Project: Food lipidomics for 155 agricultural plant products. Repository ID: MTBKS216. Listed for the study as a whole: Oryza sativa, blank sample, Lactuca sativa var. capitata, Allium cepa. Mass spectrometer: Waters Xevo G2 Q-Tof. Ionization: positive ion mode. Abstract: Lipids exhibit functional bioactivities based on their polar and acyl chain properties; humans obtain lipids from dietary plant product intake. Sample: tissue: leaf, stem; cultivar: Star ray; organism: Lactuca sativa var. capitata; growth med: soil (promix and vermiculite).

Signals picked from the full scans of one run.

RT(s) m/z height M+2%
173 221.153 1.4e3 -
173 822.537 1.3e3 -
173 432.786 1.1e3 -
173 601.328 8.7e2 -
173 442.295 8.2e2 -
173 349.252 4.5e2 -
173 169.136 4.4e2 -
173 420.270 3.1e2 -
174 421.276 1.1e3 -
174 412.776 1.0e3 -
174 730.465 8.7e2 -
174 840.547 6.7e2 -
174 590.420 6.5e2 -
174 350.267 6.1e2 -
174 188.960 5.9e2 -
174 804.572 4.8e2 -
174 975.567 4.6e2 -
174 209.156 4.1e2 -
175 617.420 6.6e2 -
175 413.273 5.9e2 -
175 851.586 5.5e2 -
175 819.543 5.4e2 -
175 714.506 5.0e2 -
176 820.558 1.1e3 -
176 190.960 7.2e2 -
176 823.567 6.0e2 -
176 791.531 4.7e2 -
176 847.574 4.6e2 -
176 410.776 3.3e2 -
176 782.565 3.0e2 -
177 790.503 1.3e3 -
177 627.472 1.1e3 -
177 865.583 6.0e2 -
177 971.603 5.1e2 -
177 831.510 5.0e2 -
178 794.536 1.4e3 -
178 379.266 1.0e3 -
178 902.631 8.5e2 -
178 818.529 7.7e2 -
178 755.492 6.3e2 -
179 796.545 1.2e3 -
179 149.932 8.1e2 -
179 804.532 5.5e2 -
179 1275.724 3.0e2 -
179 860.574 9.0e2 -
179 828.538 4.9e2 -
179 759.474 3.3e2 -
180 170.133 5.2e2 -
180 867.584 4.6e2 -
181 799.552 5.1e2 -
181 802.536 5.0e2 -
181 780.502 3.0e2 -
181 565.410 1.0e3 -
181 221.152 5.2e2 -
181 432.795 4.7e2 -
182 420.771 1.4e3 -
182 866.588 1.0e3 -
182 840.545 7.4e2 -
182 184.074 1.5e3 -
182 350.259 1.3e3 -
182 846.549 3.4e2 -
182 731.471 3.1e2 -
184 443.292 1.1e3 -
184 411.785 9.5e2 -
184 491.347 8.7e2 -
184 778.497 7.5e2 -
184 761.510 6.6e2 -
184 188.954 4.9e2 -
184 965.635 4.5e2 -
184 841.536 3.0e2 -
186 343.273 1.1e3 -
186 147.933 1.0e3 -
186 261.153 7.4e2 -
186 342.266 5.4e2 -
186 688.489 3.4e2 -
186 629.427 3.1e2 -
188 788.536 1.2e3 -
188 799.572 1.1e3 -
188 149.933 9.3e2 -
188 191.072 9.1e2 -
188 775.539 8.0e2 -
188 170.128 7.6e2 -
188 690.523 4.5e2 -
188 478.346 4.2e2 -
188 413.262 3.5e2 -
190 753.501 9.8e2 -
190 790.536 7.5e2 -
190 758.549 3.6e2 -
190 797.537 1.1e3 -
190 613.476 1.1e3 -
190 788.558 9.8e2 -
190 791.523 7.6e2 -
190 372.324 6.2e2 -
190 792.559 5.4e2 -
190 618.420 3.8e2 -
191 582.406 1.3e3 -
191 403.767 1.1e3 -
191 429.796 1.1e3 -
191 884.603 8.0e2 -
191 777.524 7.8e2 -
191 757.526 6.2e2 -
191 404.276 4.0e2 -
193 392.776 1.5e3 -
193 338.259 1.1e3 -
193 861.482 6.0e2 -
193 754.521 5.6e2 -
193 830.532 5.3e2 -
193 741.509 4.5e2 -
193 794.544 3.3e2 -
193 147.926 3.3e2 -
194 331.275 1.3e3 -
194 842.577 1.1e3 -
194 142.030 1.1e3 -
194 713.493 4.9e2 -
194 843.564 4.6e2 -
195 429.373 4.9e2 -
195 845.527 4.7e2 -
195 860.619 3.8e2 -
197 811.564 1.1e3 -
197 840.526 1.1e3 -
197 758.563 6.6e2 -
197 948.609 4.5e2 -
197 846.575 3.0e2 -
197 774.573 1.3e3 -
197 714.500 7.9e2 -
197 435.311 4.8e2 -
197 778.553 3.9e2 -
197 805.525 3.0e2 -
199 774.556 1.2e3 -
199 335.263 8.5e2 -
199 817.559 7.1e2 -
199 812.583 5.8e2 -
200 774.503 1.5e3 -
201 334.772 1.2e3 -
201 799.560 9.8e2 -
203 813.554 5.6e2 -
205 419.320 1.3e3 -
205 715.485 5.0e2 -
207 414.302 1.2e3 -
207 419.315 1.2e3 -
207 338.276 1.2e3 -
207 471.362 9.1e2 -
207 587.441 5.7e2 -
209 135.116 1.3e3 -
209 190.954 6.0e2 -
209 189.164 5.0e2 -
212 812.570 1.0e3 -
212 960.555 5.2e2 -
212 712.499 4.1e2 -
218 804.564 1.0e3 -
218 1493.019 9.0e2 -
218 820.568 4.3e2 -
220 147.930 5.4e2 -
222 752.543 4.3e2 -
227 798.566 5.7e2 -
229 781.383 8.3e2 -
229 1452.016 7.8e2 -
229 814.555 7.2e2 -
229 184.073 4.8e2 -
231 1455.066 1.3e3 -
233 791.558 3.9e2 -
237 1509.113 5.1e2 -
240 1521.084 8.7e2 -
244 1489.079 5.4e2 -
246 413.798 1.3e3 -
250 184.074 1.2e3 -
250 551.509 9.6e2 -
250 763.599 6.2e2 -
252 949.609 1.1e3 -
252 339.285 9.9e2 -
252 1564.157 8.2e2 -
252 1503.149 7.5e2 -
252 712.509 3.8e2 -
255 1486.075 7.3e2 -
255 919.587 6.5e2 -
257 1526.115 1.4e3 -
257 149.933 6.3e2 -
259 691.517 5.5e2 -
259 688.481 4.2e2 -
261 391.280 8.7e2 -
263 413.803 1.1e3 -
263 190.960 4.8e2 -
265 840.622 5.9e2 -
265 340.290 3.1e2 -
270 567.419 6.2e2 -
270 804.555 5.6e2 -
270 553.438 4.9e2 -
271 902.636 8.3e2 -
271 947.558 3.0e2 -
273 457.841 1.3e3 -
273 391.286 9.3e2 -
273 966.610 7.1e2 -
273 147.931 6.1e2 -
276 897.678 1.2e3 -
276 802.640 1.0e3 -
276 446.366 8.3e2 -
277 825.619 9.4e2 -
279 945.583 1.4e3 -
279 946.572 1.0e3 -
279 995.641 8.4e2 -
279 629.547 5.8e2 -
279 740.519 4.2e2 -
280 595.530 1.4e3 -
280 763.577 8.7e2 -
280 867.645 6.2e2 -
280 595.510 5.2e2 -
282 570.453 1.2e3 -
282 886.561 1.1e3 -
282 712.486 7.3e2 -
282 965.603 3.1e2 -
284 690.503 7.4e2 -
284 695.474 3.3e2 -
286 622.538 1.2e3 -
286 149.933 8.4e2 -
286 811.582 6.8e2 -
286 465.839 6.0e2 -
286 688.498 5.4e2 -
286 553.446 4.7e2 -
288 650.565 9.7e2 -
288 949.574 5.6e2 -
290 391.281 1.2e3 -
290 662.569 9.8e2 -
290 680.617 7.9e2 -
290 677.587 5.2e2 -
290 597.471 5.1e2 -
292 188.959 8.5e2 -
292 964.589 7.9e2 -
293 639.503 1.4e3 -
293 550.408 1.4e3 -
293 931.601 8.0e2 -
293 571.459 5.2e2 -
295 790.612 1.2e3 -
295 842.582 1.1e3 -
295 448.836 9.4e2 -
295 552.423 6.7e2 -
295 914.504 4.2e2 -
295 951.617 4.2e2 -
296 584.536 1.2e3 -
298 660.560 1.1e3 -
298 567.421 6.1e2 -
298 661.551 5.8e2 -
298 704.522 4.2e2 -
298 167.035 3.6e2 -
299 778.533 8.2e2 -
299 190.959 7.4e2 -
299 763.611 5.8e2 -
299 826.624 5.1e2 -
299 827.633 4.4e2 -
299 536.479 3.9e2 -
300 810.602 1.1e3 -
300 690.516 8.5e2 -
300 170.131 7.3e2 -
300 598.428 6.2e2 -
300 581.457 4.6e2 -
300 843.602 4.3e2 -
300 868.649 3.9e2 -
300 763.599 7.6e2 -
300 149.024 5.0e2 -
300 817.608 4.9e2 -
300 967.579 3.6e2 -
300 991.619 3.2e2 -
302 714.503 1.1e3 -
302 568.427 8.1e2 -
302 852.657 7.3e2 -
302 612.468 5.6e2 -
302 745.578 3.4e2 -
303 625.553 8.5e2 -
303 991.635 4.2e2 -
303 171.148 3.0e2 -
305 799.609 1.1e3 -
305 801.637 8.0e2 -
305 445.365 5.1e2 -
305 992.619 4.9e2 -
305 169.134 3.5e2 -
308 391.285 1.2e3 -
308 845.613 1.1e3 -
308 147.933 7.7e2 -
308 963.574 7.2e2 -
308 918.561 3.9e2 -
310 601.520 1.4e3 -
310 170.129 7.2e2 -
310 681.615 5.0e2 -
312 1575.150 8.0e2 -
313 893.785 1.3e3 -
313 1463.976 8.1e2 -
314 1340.310 1.5e3 -
315 616.257 3.2e2 -
315 940.530 4.4e2 -
317 981.535 5.3e2 -
317 1000.728 3.7e2 -
318 799.620 1.1e3 -
318 824.614 1.1e3 -
318 910.530 7.3e2 -
318 903.582 3.8e2 -
319 460.374 6.6e2 -
319 169.138 5.2e2 -
322 789.612 1.4e3 -
322 842.640 9.5e2 -
322 555.450 9.2e2 -
322 757.540 7.5e2 -
322 597.404 5.6e2 -
322 779.521 3.8e2 -
322 598.443 3.4e2 -
323 313.276 1.2e3 -
323 552.511 5.2e2 -
323 757.572 4.7e2 -
323 171.146 3.2e2 -
325 149.936 6.9e2 -
325 147.934 6.4e2 -
325 716.512 5.1e2 -
325 279.159 4.6e2 -
325 690.524 3.6e2 -
325 327.302 3.4e2 -
327 188.958 1.1e3 -
327 748.609 7.4e2 -
327 567.425 6.2e2 -
327 856.661 4.8e2 -
328 1019.771 1.3e3 -
328 855.674 9.8e2 -
328 768.626 6.5e2 -
328 977.737 5.6e2 -
328 570.432 4.6e2 -
328 177.164 4.2e2 -
328 203.181 3.2e2 -
329 714.500 1.0e3 -
329 826.703 6.6e2 -
331 870.615 6.7e2 -
331 575.496 4.0e2 -
331 364.316 3.9e2 -
331 846.620 3.8e2 -
331 882.642 3.8e2 -
331 872.690 3.5e2 -
333 829.649 1.3e3 -
333 904.559 1.1e3 -
333 663.595 9.0e2 -
333 712.479 7.5e2 -
335 803.640 1.3e3 -
335 907.524 1.2e3 -
335 915.520 1.0e3 -
335 190.959 6.7e2 -
335 909.537 3.9e2 -
336 666.614 8.1e2 -
336 568.421 7.7e2 -
336 665.584 6.3e2 -
336 845.590 4.9e2 -
336 171.150 4.1e2 -
336 715.498 3.9e2 -
338 666.641 1.5e3 -
338 859.628 8.9e2 -
338 713.485 6.6e2 -
338 952.727 3.5e2 -
339 149.025 6.2e2 -
339 1022.775 5.5e2 -
339 679.641 4.9e2 -
341 871.680 9.4e2 -
341 881.696 8.5e2 -
341 945.570 6.7e2 -
341 779.533 5.9e2 -
342 778.543 7.8e2 -
342 787.590 5.5e2 -
344 882.724 8.3e2 -
344 664.595 6.0e2 -
344 761.577 5.9e2 -
344 945.579 5.8e2 -
344 576.495 5.0e2 -
344 783.605 3.7e2 -
346 840.633 1.3e3 -
346 687.633 1.2e3 -
346 894.705 1.1e3 -
346 781.555 1.1e3 -
346 575.503 9.2e2 -
346 771.640 7.2e2 -
346 895.694 5.2e2 -
346 808.539 3.2e2 -
347 627.577 9.0e2 -
347 279.162 5.8e2 -
347 908.528 5.1e2 -
347 779.504 3.4e2 -
350 760.568 1.5e3 -
350 448.837 1.4e3 -
350 429.376 7.7e2 -
350 378.327 7.4e2 -
350 170.130 7.1e2 -
350 897.669 6.1e2 -
350 812.629 4.6e2 -
350 908.510 3.2e2 -
352 757.553 8.7e2 -
352 1004.769 5.8e2 -
352 803.628 4.8e2 -
354 770.646 7.8e2 -
354 688.619 6.7e2 -
354 597.466 6.3e2 -
354 691.501 5.7e2 -
354 801.643 4.9e2 -
354 778.526 4.2e2 -
354 886.523 4.1e2 -
355 840.677 1.3e3 -
355 856.549 6.5e2 -
355 716.517 6.0e2 -
355 802.647 4.2e2 -
